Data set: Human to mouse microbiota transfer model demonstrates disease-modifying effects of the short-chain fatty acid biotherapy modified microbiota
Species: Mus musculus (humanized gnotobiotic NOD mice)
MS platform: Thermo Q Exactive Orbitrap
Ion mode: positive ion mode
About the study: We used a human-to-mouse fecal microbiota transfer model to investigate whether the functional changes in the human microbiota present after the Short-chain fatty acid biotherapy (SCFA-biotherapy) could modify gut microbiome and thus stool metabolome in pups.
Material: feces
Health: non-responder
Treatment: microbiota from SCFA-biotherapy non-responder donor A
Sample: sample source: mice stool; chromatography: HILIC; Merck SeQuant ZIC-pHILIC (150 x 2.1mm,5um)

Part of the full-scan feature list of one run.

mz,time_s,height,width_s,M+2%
141.114,170,1.3e6,102,-
568.496,186,1.4e6,26,-
594.512,187,1.9e6,28,-
610.508,187,1.9e6,27,-
575.467,187,1.2e6,27,-
612.522,189,2.8e6,25,26
592.496,190,3.3e6,26,-
664.452,190,1.1e6,14,-
577.482,191,1.6e6,30,-
612.184,191,1.2e6,13,-
740.517,191,1.1e6,28,-
610.185,192,2.4e6,12,-
609.472,192,2.0e6,26,-
595.492,192,2.0e6,31,-
536.167,193,4.5e6,17,33
663.454,194,3.1e6,16,-
684.204,194,1.7e6,16,-
739.501,194,1.4e6,31,-
634.543,194,1.3e6,23,-
491.430,195,4.8e6,21,-
473.399,195,1.6e6,19,-
480.406,195,1.5e6,27,-
611.186,195,1.3e6,14,-
716.523,195,1.2e6,29,-
608.466,196,3.6e6,22,-
391.284,196,1.0e6,34,-
628.514,197,1.3e6,35,-
425.378,197,1.1e6,24,-
782.569,197,2.4e6,24,-
602.500,197,1.5e6,25,-
585.474,197,1.0e6,33,-
760.584,198,2.7e6,17,20
806.570,198,1.8e6,17,-
415.358,198,1.4e6,32,-
460.347,198,1.1e6,31,-
626.500,198,1.1e6,28,-
758.570,199,4.3e6,25,-
411.363,199,3.2e6,58,-
570.481,199,2.0e6,26,-
428.361,199,1.5e6,23,-
313.274,199,1.2e6,33,-
786.601,200,1.4e6,27,-
386.350,200,1.3e6,31,-
783.573,200,1.1e6,27,-
624.485,200,1.0e6,19,-
413.378,201,4.6e6,52,-
445.368,201,4.4e6,29,-
431.353,201,2.1e6,25,-
511.304,201,1.7e6,28,-
497.324,201,1.3e6,26,-
463.379,202,3.9e6,28,-
736.590,202,1.8e6,18,-
784.585,202,1.6e6,30,-
339.346,202,1.5e6,30,-
165.091,202,1.1e6,27,-
495.309,203,3.6e6,28,-
664.497,203,2.4e6,26,-
479.374,203,2.3e6,35,-
459.348,203,2.0e6,31,-
702.507,203,1.3e6,18,-
912.533,203,1.2e6,28,-
447.349,203,1.1e6,27,-
397.348,203,1.1e6,24,-
385.347,204,3.7e6,62,-
427.358,204,3.6e6,34,-
337.274,204,3.6e6,34,-
455.280,204,1.6e6,25,-
466.390,205,2.7e6,23,-
327.233,205,2.4e6,30,-
485.288,205,2.3e6,29,-
399.363,205,2.0e6,28,-
573.402,205,1.6e6,31,-
422.328,205,1.6e6,29,-
413.342,205,1.3e6,27,-
447.382,205,1.2e6,23,-
375.329,205,1.0e6,22,-
734.577,206,2.2e6,20,-
461.363,206,1.8e6,34,-
446.372,206,1.5e6,25,-
958.646,206,1.1e6,27,-
480.375,206,1.1e6,32,-
423.328,206,1.0e6,24,-
535.271,207,3.2e6,47,-
946.528,207,2.6e6,27,-
551.266,207,1.8e6,30,-
471.273,207,1.7e6,31,-
403.285,207,1.7e6,27,-
462.363,207,1.0e6,26,-
374.327,207,4.1e6,24,-
538.290,207,2.7e6,56,-
278.220,207,2.4e6,27,-
357.301,207,2.3e6,26,-
362.270,207,1.9e6,22,-
315.271,207,1.7e6,17,-
245.227,207,1.6e6,33,-
396.312,207,1.6e6,27,-
401.342,207,1.6e6,25,-
339.289,207,1.4e6,17,-
411.327,207,1.4e6,26,-
364.286,207,1.1e6,25,-
429.338,207,1.1e6,33,-
417.337,207,1.0e6,30,-
443.352,208,1.6e6,32,-
329.249,208,1.5e6,29,-
282.252,208,1.4e6,29,-
599.343,208,1.3e6,28,-
383.332,209,2.1e6,66,-
902.030,209,1.1e6,35,-
326.306,209,1.0e6,72,-
324.290,210,2.9e6,65,-
317.288,210,2.2e6,19,-
467.277,210,1.5e6,23,-
525.309,210,1.4e6,26,-
376.260,210,1.3e6,30,-
477.358,210,1.2e6,49,-
559.387,210,1.1e6,18,-
412.366,210,1.0e6,67,-
312.254,211,3.1e6,22,-
469.293,211,2.0e6,28,-
695.307,211,1.7e6,43,-
271.227,211,1.7e6,18,-
441.337,211,1.5e6,22,-
536.275,211,1.5e6,35,-
269.212,211,1.4e6,37,-
431.314,211,1.3e6,29,-
288.254,211,1.1e6,15,-
301.275,211,1.1e6,15,-
433.242,212,3.1e6,33,-
526.313,212,1.6e6,24,-
275.201,212,1.6e6,69,-
378.266,212,1.4e6,26,-
579.318,212,1.2e6,28,-
351.253,213,5.1e6,42,-
296.231,213,4.9e6,24,-
311.222,213,3.4e6,32,-
328.250,213,2.6e6,22,-
569.335,213,2.1e6,27,-
343.227,213,1.4e6,24,-
265.253,213,1.3e6,29,-
298.274,213,1.2e6,17,-
567.320,213,1.1e6,22,-
338.276,213,1.1e6,21,-
545.335,214,4.7e6,25,-
282.279,214,1.9e6,72,-
319.227,214,1.2e6,28,-
870.521,214,1.1e6,57,-
377.267,215,2.0e6,22,-
294.215,215,1.4e6,22,-
345.243,215,1.3e6,20,-
524.277,215,1.2e6,20,-
598.333,216,2.3e6,24,-
319.304,216,1.5e6,18,-
614.308,216,1.2e6,20,-
553.281,216,1.2e6,40,-
354.273,217,2.7e6,34,-
416.216,217,1.4e6,50,-
261.222,217,3.3e6,23,-
546.339,217,2.1e6,18,-
555.281,217,2.1e6,25,-
369.263,217,2.1e6,35,-
680.518,217,1.8e6,72,-
548.354,217,1.4e6,24,-
901.529,217,1.0e6,30,-
313.238,218,5.4e6,31,-
333.283,218,3.2e6,19,-
388.306,218,3.1e6,38,-
199.170,218,2.2e6,60,-
371.299,218,1.7e6,33,-
542.406,218,1.2e6,36,-
223.170,218,1.0e6,51,-
514.292,219,2.5e6,24,-
109.101,219,1.3e6,58,-
514.374,219,1.3e6,36,-
173.118,219,1.3e6,62,-
259.191,219,1.1e6,42,-
404.302,220,1.4e6,27,-
301.216,220,1.1e6,24,-
543.282,221,3.4e6,19,-
337.237,221,1.9e6,29,-
501.308,221,1.4e6,23,-
703.410,221,1.2e6,27,-
314.241,221,1.2e6,27,-
236.113,223,5.1e6,17,-
415.212,223,3.8e6,46,-
615.341,223,1.5e6,24,-
123.117,223,1.3e6,18,-
567.281,223,1.3e6,35,-
351.230,223,1.2e6,18,-
517.303,223,1.2e6,15,-
476.239,223,1.2e6,36,-
251.201,223,1.1e6,34,-
300.290,224,1.9e6,53,-
334.296,224,1.7e6,21,-
149.024,224,1.4e6,62,-
323.258,224,1.3e6,72,-
502.353,224,1.3e6,18,-
223.097,224,1.2e6,24,-
473.327,224,1.0e6,34,-
367.248,224,1.0e6,41,-
547.350,225,3.6e6,26,-
